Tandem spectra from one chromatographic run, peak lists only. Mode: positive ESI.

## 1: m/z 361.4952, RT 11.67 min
[155.1076 / 19; 164.1161 / 6; 173.1182 / 9; 181.1234 / 24; 182.1268 / 100; 187.1340 / 58; 188.1373 / 9; 195.1391 / 16; 203.1290 / 14; 227.1655 / 16; 259.2071 / 6; 277.2178 / 28; 281.1400 / 6; 283.1192 / 5; 285.1503 / 6; 291.2336 / 8; 299.1658 / 5; 301.1199 / 6; 301.1814 / 4; 303.1609 / 8; 309.2442 / 19; 311.1507 / 7; 313.1299 / 5; 313.1452 / 6; 329.1401 / 7; 329.1767 / 6; 331.1558 / 10; 345.1715 / 9]

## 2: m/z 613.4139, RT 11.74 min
[176.9694 / 39; 189.1133 / 50; 545.2407 / 45; 547.2204 / 47; 549.2366 / 36; 563.2158 / 74; 563.2518 / 88; 565.1952 / 42; 565.2311 / 100; 565.2675 / 43; 566.2332 / 34; 567.2108 / 74; 567.2471 / 60; 577.2681 / 84; 577.3036 / 35; 579.2109 / 43; 579.2470 / 92; 579.2833 / 60; 581.2263 / 59; 581.2630 / 68; 595.2424 / 80; 595.2789 / 71; 597.2226 / 49; 597.2580 / 77; 597.2954 / 43; 599.2366 / 49; 599.2745 / 44; 611.2374 / 38]

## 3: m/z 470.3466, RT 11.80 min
[172.1707 / 26; 203.1290 / 36; 391.1775 / 30; 395.1725 / 27; 403.1774 / 26; 405.1568 / 29; 405.1931 / 33; 409.1882 / 42; 413.1831 / 26; 419.1725 / 45; 419.2089 / 32; 421.1518 / 31; 421.1882 / 100; 423.1675 / 70; 423.2039 / 54; 435.2039 / 37; 437.1832 / 52; 437.2195 / 47; 440.2310 / 34; 441.1782 / 27; 451.1989 / 39; 451.2354 / 30; 453.2146 / 60; 453.2509 / 28; 453.3085 / 90; 455.1939 / 51; 455.2303 / 40; 463.2357 / 34]

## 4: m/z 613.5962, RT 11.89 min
[381.1931 / 36; 383.1725 / 39; 393.1933 / 54; 395.2090 / 49; 397.1882 / 100; 399.2039 / 65; 411.2039 / 32; 421.1885 / 55; 427.1987 / 44; 428.2307 / 80; 437.2198 / 86; 439.1989 / 74; 441.2148 / 35; 442.2463 / 77; 449.2199 / 47; 454.2102 / 33; 454.2465 / 39; 463.2357 / 61; 481.2465 / 43; 486.2364 / 90; 488.2521 / 54; 504.2473 / 33; 516.2473 / 53; 528.2476 / 42; 563.2515 / 30; 565.2310 / 37; 595.2785 / 30; 597.2582 / 30]

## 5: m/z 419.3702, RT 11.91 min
[337.1299 / 20; 337.1667 / 26; 339.1460 / 20; 341.1615 / 28; 351.1824 / 23; 357.1717 / 24; 361.1669 / 22; 369.1565 / 64; 369.1717 / 26; 369.1929 / 23; 371.1512 / 26; 371.1721 / 36; 371.1874 / 33; 373.1666 / 22; 383.1724 / 25; 385.2031 / 28; 387.1825 / 46; 387.2413 / 100; 389.1617 / 38; 389.1983 / 33; 401.1831 / 23; 401.1979 / 31; 403.1774 / 37; 403.2139 / 49; 405.1931 / 35; 417.1544 / 24; 417.1908 / 36; 417.3945 / 23]

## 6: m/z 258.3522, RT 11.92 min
[161.1334 / 5; 165.0919 / 17; 165.1284 / 14; 175.1128 / 6; 176.9695 / 4; 177.0921 / 4; 179.1441 / 8; 180.1757 / 6; 183.1026 / 4; 193.0870 / 8; 193.1234 / 17; 196.1061 / 5; 197.1184 / 4; 207.1392 / 18; 208.1708 / 6; 211.1341 / 25; 225.1135 / 4; 225.1499 / 5; 226.1815 / 34; 227.1848 / 4; 229.1448 / 100; 230.1482 / 8; 243.1605 / 5]

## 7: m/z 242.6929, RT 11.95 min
[148.1210 / 4; 149.0970 / 4; 151.1126 / 9; 153.0919 / 12; 157.1021 / 10; 161.0970 / 10; 163.1127 / 11; 165.1284 / 44; 166.1317 / 5; 175.1128 / 17; 176.9696 / 4; 179.1077 / 25; 181.1234 / 19; 183.1027 / 4; 183.1391 / 6; 185.1183 / 4; 191.1079 / 6; 193.1234 / 22; 203.1290 / 10; 209.1185 / 5; 211.1341 / 40; 229.1448 / 100; 230.1481 / 10]

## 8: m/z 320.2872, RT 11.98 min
[161.0971 / 4; 179.1077 / 5; 185.1183 / 6; 189.0922 / 8; 203.1290 / 20; 207.1028 / 33; 208.1062 / 4; 211.1342 / 14; 219.1392 / 3; 225.1135 / 41; 226.1168 / 6; 229.1238 / 3; 239.1292 / 100; 240.1326 / 14; 243.1606 / 46; 244.1639 / 6; 253.1450 / 3; 257.1398 / 4; 261.1501 / 4; 271.1556 / 26; 272.1590 / 4; 273.1866 / 33; 289.1452 / 4; 289.1815 / 4; 290.1406 / 3; 291.1972 / 6]

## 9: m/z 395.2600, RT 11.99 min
[225.1135 / 40; 239.1292 / 100; 240.1326 / 17; 271.1557 / 21; 303.1609 / 16; 305.1400 / 17; 315.1609 / 16; 317.1767 / 14; 319.1559 / 15; 331.1560 / 18; 333.1353 / 14; 333.1716 / 17; 341.1898 / 22; 345.1717 / 32; 347.1509 / 29; 347.1873 / 39; 349.1666 / 23; 361.1667 / 20; 361.2031 / 23; 363.1823 / 27; 365.1617 / 23; 377.1980 / 35; 379.1773 / 26; 379.2137 / 76; 380.2170 / 17; 381.1929 / 22; 393.1541 / 14; 393.1905 / 16]

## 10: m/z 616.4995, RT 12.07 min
[175.1339 / 21; 233.1762 / 20; 291.2184 / 18; 349.2606 / 13; 377.1982 / 14; 383.2088 / 11; 399.2040 / 18; 400.2356 / 12; 407.2090 / 14; 411.2404 / 11; 414.2147 / 14; 425.2197 / 23; 428.2306 / 24; 437.2198 / 32; 438.2514 / 12; 439.1991 / 17; 439.2354 / 13; 440.2307 / 35; 446.2415 / 11; 449.2200 / 15; 451.1991 / 19; 460.2208 / 15; 465.2514 / 15; 486.2364 / 30; 496.2572 / 13; 567.2467 / 11; 599.4400 / 100; 600.4432 / 36]

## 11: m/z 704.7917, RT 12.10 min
[176.1682 / 8; 176.9695 / 4; 181.1234 / 5; 510.4906 / 8; 528.5015 / 100; 529.5049 / 34; 530.5077 / 5; 686.5236 / 10; 687.5252 / 4]

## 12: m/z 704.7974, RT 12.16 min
[176.1683 / 8; 371.3291 / 15; 381.1933 / 14; 383.2089 / 9; 391.2140 / 12; 397.2245 / 14; 398.2199 / 9; 402.2148 / 11; 403.2138 / 8; 410.2200 / 17; 423.2404 / 10; 425.1833 / 15; 426.2515 / 12; 428.2307 / 34; 431.2090 / 12; 433.2245 / 16; 465.2151 / 10; 465.2511 / 14; 472.2572 / 12; 474.2364 / 16; 482.2780 / 18; 483.2259 / 8; 495.2256 / 11; 507.2618 / 9; 526.2681 / 9; 528.5017 / 100; 529.5052 / 36; 686.5237 / 14]

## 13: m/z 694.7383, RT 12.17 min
[165.7964 / 7; 171.8002 / 4; 176.9695 / 5; 257.1762 / 8; 259.1555 / 34; 260.1587 / 5; 313.2755 / 30; 314.2790 / 8; 421.2244 / 5; 428.2302 / 12; 430.2463 / 11; 449.2202 / 8; 458.2787 / 4; 480.2619 / 5; 483.2253 / 6; 497.3864 / 100; 498.3899 / 28; 499.3931 / 4; 515.3971 / 45; 516.4004 / 11; 528.5021 / 7; 661.3239 / 4]

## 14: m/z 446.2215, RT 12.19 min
[363.1459 / 26; 363.1825 / 27; 365.1616 / 41; 367.1773 / 37; 369.1927 / 31; 377.1981 / 32; 379.1773 / 24; 395.1723 / 81; 395.2086 / 54; 396.2122 / 21; 397.1515 / 20; 397.1880 / 100; 399.1676 / 29; 399.1825 / 33; 399.2036 / 28; 409.1878 / 27; 409.2245 / 37; 411.2037 / 26; 413.1981 / 30; 415.1776 / 26; 415.2137 / 23; 417.1931 / 31; 427.1986 / 44; 427.2348 / 30; 429.2141 / 38; 431.2090 / 39; 444.3860 / 39; 444.4224 / 27]

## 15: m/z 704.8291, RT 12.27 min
[176.1682 / 7; 234.8467 / 3; 264.2514 / 3; 510.4910 / 7; 511.4945 / 2; 528.4802 / 3; 528.5015 / 100; 528.5228 / 3; 529.5049 / 36; 530.5081 / 6; 686.5239 / 13; 687.5274 / 5; 689.3201 / 2; 703.2991 / 3]

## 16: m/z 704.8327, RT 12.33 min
[176.1683 / 9; 215.1655 / 6; 257.1763 / 5; 395.2091 / 7; 398.2198 / 4; 410.2199 / 8; 410.2561 / 4; 411.2406 / 5; 414.2512 / 4; 417.2299 / 4; 424.2358 / 6; 428.2670 / 7; 430.2460 / 11; 438.2513 / 7; 439.2352 / 5; 442.2463 / 12; 456.2620 / 4; 472.2571 / 9; 500.2525 / 6; 507.2618 / 4; 510.2731 / 8; 510.4909 / 7; 526.2684 / 4; 528.5016 / 100; 529.5052 / 33; 530.5088 / 6; 686.5240 / 11; 687.5268 / 4]

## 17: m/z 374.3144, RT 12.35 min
[187.1340 / 15; 203.1290 / 8; 247.1706 / 10; 257.1551 / 10; 275.1658 / 28; 277.1450 / 12; 289.1816 / 13; 291.1971 / 9; 293.1764 / 17; 295.1558 / 16; 297.1714 / 12; 305.1765 / 8; 307.1922 / 100; 307.2498 / 9; 308.1955 / 22; 309.1714 / 10; 313.1453 / 10; 323.1508 / 11; 323.1871 / 12; 325.1665 / 20; 325.2028 / 17; 327.1612 / 9; 327.1820 / 15; 339.2186 / 29; 341.1767 / 11; 343.1562 / 8; 345.1716 / 12; 359.1872 / 9]

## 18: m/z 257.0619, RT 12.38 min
[149.1334 / 5; 159.1178 / 8; 161.1334 / 76; 162.1368 / 10; 165.0919 / 7; 165.1284 / 5; 167.1440 / 11; 171.1178 / 13; 177.1284 / 18; 179.1077 / 4; 179.1441 / 59; 180.1474 / 7; 181.1234 / 4; 189.1285 / 29; 193.0871 / 4; 193.1234 / 11; 195.1391 / 40; 197.1548 / 9; 203.1290 / 5; 205.1235 / 19; 207.1392 / 35; 208.1425 / 4; 223.1342 / 20; 225.1499 / 42; 226.1533 / 5; 226.1814 / 19; 243.1605 / 100; 244.1638 / 15]

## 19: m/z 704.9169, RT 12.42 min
[176.1683 / 8; 234.8468 / 4; 309.1689 / 3; 381.1933 / 5; 383.2090 / 4; 397.1886 / 3; 397.2246 / 5; 399.2039 / 5; 402.2512 / 14; 405.2297 / 5; 409.2246 / 5; 411.2039 / 6; 411.2402 / 7; 423.2403 / 4; 426.2515 / 5; 435.2030 / 4; 439.2354 / 5; 470.2414 / 6; 474.2727 / 5; 482.2781 / 5; 486.2364 / 3; 510.4911 / 7; 526.2684 / 5; 528.5016 / 100; 529.5052 / 36; 530.5083 / 6; 686.5240 / 10; 687.5281 / 4]

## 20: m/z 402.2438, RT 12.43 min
[183.1027 / 35; 185.0819 / 33; 265.1814 / 71; 266.1848 / 14; 281.1400 / 40; 303.1608 / 39; 307.1920 / 16; 309.1716 / 11; 313.1664 / 41; 317.1766 / 38; 319.1560 / 12; 321.1714 / 17; 323.1509 / 13; 323.1873 / 12; 335.1872 / 92; 336.1906 / 21; 337.2030 / 12; 349.2030 / 61; 350.2063 / 13; 351.1823 / 30; 353.1614 / 19; 353.1979 / 46; 355.1771 / 21; 367.2137 / 26; 371.1874 / 12; 383.2086 / 29; 385.2243 / 100; 386.2277 / 23]

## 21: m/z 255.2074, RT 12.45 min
[149.1334 / 15; 159.1178 / 36; 161.1334 / 9; 165.0920 / 6; 165.1284 / 17; 167.1440 / 100; 168.1474 / 9; 169.1022 / 14; 175.1492 / 5; 177.1284 / 46; 178.1318 / 5; 179.1441 / 12; 187.1128 / 19; 191.1078 / 9; 193.1235 / 6; 195.1391 / 61; 196.1425 / 8; 197.1548 / 28; 205.1235 / 51; 206.1269 / 8; 207.1391 / 10; 221.1548 / 5; 223.1342 / 59; 224.1375 / 8; 225.1498 / 10; 241.1448 / 53; 242.1482 / 7; 253.1812 / 5]

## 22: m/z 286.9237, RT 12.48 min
[159.1178 / 4; 161.1335 / 2; 167.1440 / 8; 175.1127 / 2; 175.1492 / 4; 177.1284 / 3; 189.1649 / 3; 193.1235 / 3; 193.1599 / 2; 195.1391 / 9; 203.1441 / 3; 205.1235 / 10; 217.1963 / 5; 221.1186 / 2; 221.1549 / 9; 222.1583 / 2; 223.1342 / 12; 225.1862 / 3; 235.2071 / 2; 239.1656 / 3; 241.1448 / 15; 247.1707 / 4; 253.1813 / 6; 257.1762 / 3; 269.1763 / 2; 285.2053 / 100]

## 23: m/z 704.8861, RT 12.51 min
[176.1683 / 8; 234.8468 / 4; 263.2233 / 8; 285.2054 / 11; 318.2294 / 9; 368.3030 / 4; 388.2719 / 5; 391.2145 / 4; 393.2296 / 4; 395.2090 / 5; 397.1882 / 4; 412.2356 / 4; 414.2149 / 4; 419.2087 / 6; 422.2563 / 4; 431.2090 / 4; 432.2618 / 4; 449.2198 / 4; 454.2466 / 6; 472.2570 / 7; 484.2572 / 3; 510.4910 / 6; 528.5017 / 100; 529.5052 / 33; 530.5084 / 6; 674.5091 / 5; 686.5242 / 9; 687.5275 / 4]

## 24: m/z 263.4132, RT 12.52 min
[151.0974 / 100; 152.1008 / 7; 173.1335 / 5; 175.1129 / 5; 176.1683 / 5; 176.9694 / 6; 187.1128 / 5; 191.1077 / 5; 203.1441 / 5; 205.1235 / 7; 215.1080 / 8; 215.1443 / 6; 233.1550 / 17]

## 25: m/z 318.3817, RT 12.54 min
[151.0975 / 12; 171.1025 / 6; 173.1335 / 10; 175.1492 / 7; 185.0819 / 100; 186.0853 / 8; 191.1442 / 14; 193.1234 / 7; 193.1598 / 13; 203.1289 / 7; 203.1806 / 20; 217.1085 / 6; 219.1392 / 7; 221.1185 / 6; 223.1706 / 56; 224.1740 / 10; 235.1707 / 9; 237.1499 / 33; 249.1862 / 8; 251.1658 / 6; 255.1606 / 9; 267.1971 / 10; 269.1763 / 39; 270.1796 / 6; 271.1709 / 8; 287.1660 / 7; 289.1815 / 10; 300.2704 / 7]

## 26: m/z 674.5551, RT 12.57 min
[175.1339 / 20; 176.9695 / 9; 219.1622 / 9; 224.8379 / 34; 225.1724 / 13; 233.1761 / 19; 253.1814 / 20; 269.1764 / 10; 291.2182 / 16; 299.3519 / 11; 337.2557 / 10; 349.2606 / 17; 367.2713 / 9; 407.3026 / 15; 657.4818 / 100; 658.4852 / 37; 659.4865 / 9]

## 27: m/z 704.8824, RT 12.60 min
[176.1683 / 8; 234.8468 / 4; 365.1982 / 3; 383.2088 / 4; 388.2718 / 8; 393.1935 / 4; 393.2297 / 4; 402.2512 / 3; 408.2407 / 4; 411.2403 / 4; 412.2356 / 5; 416.2306 / 3; 424.2357 / 5; 425.2198 / 6; 426.2513 / 4; 427.2354 / 3; 435.2404 / 4; 456.2621 / 3; 463.2355 / 4; 510.4912 / 6; 528.4805 / 3; 528.5017 / 100; 528.5230 / 3; 529.5052 / 35; 530.5084 / 6; 674.5093 / 6; 686.5241 / 11; 687.5275 / 4]

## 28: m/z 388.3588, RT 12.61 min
[261.1864 / 47; 262.1898 / 9; 271.1708 / 9; 275.2022 / 13; 289.1815 / 51; 290.1849 / 10; 291.1972 / 9; 303.1973 / 11; 305.1765 / 8; 307.1557 / 8; 307.1922 / 64; 308.1955 / 14; 309.1714 / 17; 319.1924 / 9; 321.2079 / 100; 322.2113 / 23; 337.1664 / 14; 337.2029 / 11; 339.1821 / 23; 339.2185 / 65; 340.2219 / 15; 341.1767 / 10; 341.1978 / 21; 353.2343 / 23; 357.1719 / 12; 359.1875 / 11; 369.1930 / 8; 373.2032 / 8]

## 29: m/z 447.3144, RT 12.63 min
[365.1616 / 22; 365.1979 / 25; 369.0579 / 33; 385.1666 / 17; 391.1748 / 31; 393.1933 / 17; 396.2120 / 17; 397.1879 / 40; 397.2030 / 21; 397.2244 / 42; 399.1825 / 29; 399.2039 / 23; 399.2188 / 32; 401.1983 / 28; 411.2404 / 26; 413.1985 / 22; 413.2346 / 19; 415.2138 / 39; 415.2727 / 100; 416.2762 / 23; 417.1929 / 30; 417.2296 / 18; 429.2294 / 20; 431.2087 / 29; 431.2453 / 33; 433.2244 / 28; 445.1859 / 56; 445.2221 / 61]

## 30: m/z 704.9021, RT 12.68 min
[176.1683 / 8; 231.1605 / 4; 234.8468 / 3; 264.2515 / 3; 269.1764 / 13; 376.3081 / 9; 381.2635 / 2; 396.2405 / 3; 397.2246 / 3; 400.2352 / 2; 403.2141 / 3; 405.1909 / 2; 405.2694 / 4; 411.2400 / 3; 416.2668 / 2; 427.2358 / 2; 428.2669 / 3; 435.2404 / 4; 482.2780 / 4; 510.4910 / 6; 528.4804 / 3; 528.5017 / 100; 528.5229 / 3; 529.5051 / 35; 530.5084 / 6; 686.5239 / 9; 687.5276 / 4; 688.5405 / 3]

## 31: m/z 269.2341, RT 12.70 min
[149.1334 / 5; 151.1491 / 4; 159.1178 / 4; 161.1334 / 5; 167.1440 / 5; 173.1335 / 5; 175.1492 / 15; 176.9695 / 3; 189.1285 / 3; 191.1442 / 11; 193.1598 / 20; 195.1028 / 5; 195.1391 / 100; 196.1425 / 14; 201.1286 / 3; 203.1443 / 6; 207.1391 / 4; 208.1708 / 5; 209.1548 / 7; 219.1392 / 9; 221.1549 / 15; 231.1605 / 5; 235.1343 / 4; 235.1707 / 3; 237.1499 / 13; 239.1656 / 9; 257.1763 / 9; 267.1971 / 4]

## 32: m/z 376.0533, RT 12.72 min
[155.1076 / 20; 159.1178 / 7; 177.1284 / 11; 187.1340 / 100; 188.1373 / 10; 193.1599 / 8; 195.1391 / 48; 203.1290 / 18; 209.1549 / 7; 227.1655 / 71; 228.1689 / 9; 241.1812 / 12; 241.1965 / 12; 259.2072 / 23; 275.1658 / 55; 276.1692 / 10; 277.2178 / 76; 278.2212 / 13; 291.2336 / 51; 292.2369 / 11; 307.1922 / 100; 308.1956 / 23; 309.2442 / 62; 310.2476 / 12; 323.2599 / 24; 325.2029 / 11; 339.2186 / 27; 340.2219 / 8]

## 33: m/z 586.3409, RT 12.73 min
[173.1182 / 6; 187.1340 / 100; 188.1373 / 7; 195.1391 / 34; 203.1290 / 17; 227.1656 / 6; 241.1812 / 6; 259.2072 / 20; 261.1712 / 6; 275.1658 / 13; 307.2288 / 5; 325.2028 / 8; 339.2187 / 28; 377.1956 / 9; 535.2569 / 12; 535.2935 / 7; 536.2601 / 5; 537.2362 / 12; 537.2726 / 9; 539.2518 / 11; 539.2880 / 6; 551.2885 / 6; 567.2841 / 11; 567.3191 / 5; 569.2632 / 6; 569.2998 / 5; 569.3930 / 12; 584.3104 / 5]

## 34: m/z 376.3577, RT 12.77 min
[155.1076 / 20; 173.1183 / 7; 177.1285 / 3; 185.1183 / 4; 187.1340 / 100; 188.1374 / 10; 193.1599 / 3; 195.1391 / 5; 203.1290 / 14; 225.1863 / 4; 227.1655 / 6; 241.1813 / 4; 241.1966 / 3; 259.2072 / 4; 277.2179 / 28; 278.2213 / 5; 291.2336 / 12; 292.2370 / 3; 295.2286 / 4; 307.1923 / 3; 307.2287 / 4; 309.2443 / 23; 310.2477 / 5; 323.2601 / 6; 325.2029 / 3; 342.2296 / 14; 345.1719 / 3; 361.2032 / 3]

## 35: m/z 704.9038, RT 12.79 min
[155.1076 / 3; 176.1683 / 8; 187.1340 / 33; 234.8467 / 3; 264.2515 / 3; 277.2179 / 12; 342.2296 / 6; 379.2138 / 2; 510.4910 / 7; 528.4804 / 3; 528.5016 / 100; 528.5229 / 3; 529.5051 / 37; 530.5083 / 6; 686.5236 / 11; 687.5272 / 4]

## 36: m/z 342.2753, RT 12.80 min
[155.1076 / 10; 187.1340 / 33; 197.1548 / 13; 207.1028 / 9; 229.1601 / 11; 235.0979 / 25; 247.1707 / 11; 253.1086 / 8; 257.1551 / 17; 267.1243 / 23; 273.1865 / 9; 275.1658 / 88; 275.2022 / 13; 276.1692 / 15; 277.2179 / 15; 279.1971 / 52; 280.2004 / 10; 289.2179 / 10; 291.1971 / 15; 293.1765 / 100; 293.2129 / 12; 294.1798 / 20; 297.2078 / 8; 307.2286 / 11; 309.2079 / 9; 311.1871 / 19; 325.2028 / 89; 326.2062 / 19]

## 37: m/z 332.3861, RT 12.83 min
[187.1492 / 11; 188.1526 / 2; 189.1649 / 13; 190.1683 / 2; 203.1291 / 2; 205.1599 / 30; 206.1633 / 6; 207.1756 / 19; 208.1789 / 3; 223.1705 / 5; 233.1550 / 5; 237.1863 / 100; 238.1897 / 15; 239.2020 / 10; 249.1863 / 3; 251.1656 / 26; 252.1690 / 5; 265.1814 / 8; 267.1607 / 2; 269.1763 / 9; 275.1658 / 3; 281.2128 / 8; 283.1920 / 42; 284.1954 / 8; 285.1713 / 3; 293.1765 / 3; 299.1660 / 2; 315.2184 / 7]

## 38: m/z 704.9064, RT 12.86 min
[176.1683 / 8; 234.8468 / 4; 237.1864 / 2; 264.2516 / 3; 283.1921 / 6; 337.2007 / 3; 367.2139 / 5; 371.2451 / 3; 379.2140 / 3; 381.2296 / 3; 392.2456 / 4; 394.2251 / 3; 402.2876 / 3; 404.2669 / 4; 405.2296 / 5; 407.2080 / 6; 408.2406 / 4; 428.2307 / 4; 435.2402 / 3; 442.2465 / 3; 510.4910 / 6; 528.4805 / 3; 528.5017 / 100; 528.5229 / 3; 529.5052 / 33; 530.5084 / 6; 686.5240 / 9; 687.5276 / 4]

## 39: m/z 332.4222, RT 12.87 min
[187.1492 / 11; 189.1649 / 17; 190.1683 / 2; 205.1599 / 20; 206.1632 / 4; 207.1756 / 24; 208.1789 / 3; 217.1963 / 3; 223.1705 / 6; 233.1550 / 6; 235.1342 / 2; 235.2070 / 3; 237.1863 / 100; 238.1897 / 16; 239.2020 / 11; 251.1656 / 35; 252.1691 / 6; 265.1814 / 9; 267.1606 / 3; 269.1763 / 14; 270.1797 / 2; 281.2127 / 9; 283.1920 / 56; 284.1954 / 10; 285.1713 / 7; 301.1815 / 2; 315.1974 / 2; 315.2185 / 7]

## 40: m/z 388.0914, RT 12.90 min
[173.1546 / 24; 205.1600 / 10; 238.1898 / 9; 251.1656 / 10; 261.1864 / 9; 289.1815 / 21; 291.1971 / 9; 293.2128 / 13; 305.1765 / 8; 307.1922 / 100; 308.1956 / 23; 309.1714 / 10; 311.2234 / 10; 321.2079 / 44; 322.2112 / 10; 323.2236 / 11; 325.2393 / 14; 337.1664 / 9; 337.2029 / 19; 339.1820 / 8; 339.2185 / 41; 341.1768 / 8; 353.2342 / 11; 359.1871 / 8; 365.2919 / 19; 371.2451 / 11; 381.2635 / 66; 386.2921 / 10]

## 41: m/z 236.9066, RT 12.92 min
[161.1334 / 27; 173.1546 / 44; 176.9695 / 23; 189.1648 / 33; 194.1551 / 100; 211.1705 / 100; 222.1502 / 61]

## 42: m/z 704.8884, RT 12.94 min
[176.1683 / 8; 264.2516 / 3; 283.1922 / 14; 369.2295 / 3; 382.3188 / 11; 385.2246 / 4; 391.2143 / 4; 393.2298 / 3; 395.2090 / 3; 395.2454 / 4; 397.2245 / 5; 402.2512 / 4; 404.2668 / 8; 411.2404 / 5; 412.2719 / 4; 418.2826 / 7; 419.2072 / 3; 422.2563 / 5; 430.2828 / 3; 437.2195 / 3; 510.4910 / 6; 528.4804 / 3; 528.5017 / 100; 528.5229 / 3; 529.5052 / 34; 530.5085 / 6; 686.5242 / 9; 687.5274 / 4]

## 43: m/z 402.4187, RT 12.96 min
[227.1291 / 18; 241.1449 / 20; 275.2022 / 14; 303.1972 / 34; 305.2129 / 9; 307.2285 / 7; 319.1924 / 9; 321.2079 / 42; 322.2113 / 8; 323.1872 / 11; 335.2236 / 100; 336.2270 / 21; 337.2028 / 11; 337.2392 / 9; 351.1821 / 10; 351.2187 / 14; 353.1979 / 15; 353.2343 / 40; 354.2377 / 9; 355.2136 / 14; 367.2137 / 10; 367.2501 / 32; 368.2534 / 8; 371.1874 / 7; 373.2032 / 12; 387.2187 / 7; 393.2295 / 12; 395.2455 / 11]

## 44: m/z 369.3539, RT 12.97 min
[153.0919 / 7; 167.1077 / 8; 171.1026 / 8; 185.1184 / 8; 189.1133 / 11; 203.1290 / 20; 239.1292 / 32; 253.1449 / 21; 259.1708 / 10; 277.1815 / 8; 287.1659 / 7; 289.1815 / 12; 303.1971 / 8; 305.1765 / 28; 305.2130 / 10; 309.2442 / 80; 310.2476 / 17; 319.1922 / 13; 321.1715 / 13; 321.2079 / 15; 323.1871 / 7; 323.2235 / 10; 335.1876 / 7; 335.2237 / 21; 337.2029 / 33; 351.2187 / 12; 367.2112 / 8; 367.2475 / 100]

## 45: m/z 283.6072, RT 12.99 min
[149.0970 / 16; 157.0505 / 18; 163.1491 / 21; 173.1335 / 29; 177.0920 / 14; 181.0870 / 28; 181.1598 / 39; 187.1492 / 38; 189.1649 / 18; 191.1078 / 14; 191.1442 / 32; 205.1599 / 78; 207.1392 / 21; 207.1756 / 14; 209.1185 / 15; 209.1549 / 30; 215.1443 / 25; 222.1866 / 15; 223.1705 / 23; 233.1550 / 100; 234.1584 / 15; 235.1707 / 46; 247.1707 / 26; 251.1656 / 88; 251.2020 / 15; 252.1690 / 15; 265.1814 / 29; 269.1763 / 48]

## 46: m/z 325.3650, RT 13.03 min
[209.1185 / 16; 210.1219 / 2; 237.1136 / 100; 238.1169 / 15; 263.1658 / 5; 269.1400 / 21; 270.1433 / 3; 277.2179 / 3; 283.1922 / 5; 291.1608 / 18; 292.1642 / 5; 293.1765 / 20; 294.1799 / 4; 323.1838 / 2; 323.1883 / 2; 323.2212 / 10]

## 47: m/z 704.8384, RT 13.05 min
[176.1683 / 8; 234.8468 / 4; 264.2515 / 3; 269.1400 / 9; 291.1609 / 6; 323.2211 / 3; 325.2031 / 3; 332.2452 / 3; 369.2295 / 3; 416.2668 / 4; 510.4908 / 5; 528.4803 / 3; 528.5016 / 100; 528.5229 / 3; 529.5051 / 34; 530.5084 / 6; 686.5236 / 9; 687.5275 / 4]

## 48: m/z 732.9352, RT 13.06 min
[176.9695 / 6; 233.1761 / 8; 244.1856 / 25; 264.7527 / 7; 269.1400 / 25; 291.2183 / 7; 332.2451 / 20; 349.2607 / 7; 369.2293 / 15; 407.3027 / 7; 529.5052 / 100; 704.5348 / 56; 705.5385 / 16; 715.5241 / 37; 716.5270 / 15; 731.3265 / 8; 731.3666 / 9]

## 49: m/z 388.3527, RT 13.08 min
[277.2179 / 8; 289.1815 / 45; 290.1850 / 10; 291.1973 / 6; 305.1765 / 8; 307.1922 / 12; 309.1715 / 7; 309.2079 / 7; 319.2286 / 9; 321.2079 / 100; 322.2112 / 21; 323.2235 / 5; 337.2028 / 12; 337.2393 / 9; 339.2186 / 21; 341.1765 / 6; 341.1980 / 10; 341.2342 / 6; 353.2343 / 27; 354.2375 / 7; 355.1925 / 6; 357.1718 / 6; 359.1917 / 7; 369.2292 / 7; 371.2241 / 6; 371.2449 / 5; 373.2028 / 6; 386.2040 / 5]

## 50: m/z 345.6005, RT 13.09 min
[155.1076 / 2; 201.1650 / 8; 203.1806 / 7; 219.1756 / 16; 220.1790 / 3; 221.1913 / 9; 247.1707 / 4; 251.2020 / 100; 252.2054 / 17; 253.2177 / 8; 263.1657 / 2; 265.1814 / 22; 266.1847 / 3; 277.2179 / 4; 279.1971 / 10; 279.2334 / 3; 283.1920 / 4; 297.2078 / 35; 298.2111 / 7; 299.1871 / 3; 313.1817 / 2; 316.1926 / 2; 321.2079 / 4; 322.2112 / 3; 328.2654 / 2; 329.2342 / 7; 343.1898 / 4; 343.2475 / 16]

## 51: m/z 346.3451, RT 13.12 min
[201.1650 / 8; 203.1806 / 5; 219.1757 / 18; 220.1790 / 3; 221.1913 / 10; 247.1707 / 2; 251.2021 / 100; 252.2055 / 18; 253.2177 / 9; 265.1815 / 20; 266.1848 / 4; 279.1972 / 11; 280.2006 / 2; 283.1921 / 3; 297.2078 / 36; 298.2112 / 7; 329.2343 / 9]

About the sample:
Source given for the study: environmental samples
Material: algae extract 45% in marine DOM
Extract: PPL solid-phase extraction
Method: laboratory 23
Data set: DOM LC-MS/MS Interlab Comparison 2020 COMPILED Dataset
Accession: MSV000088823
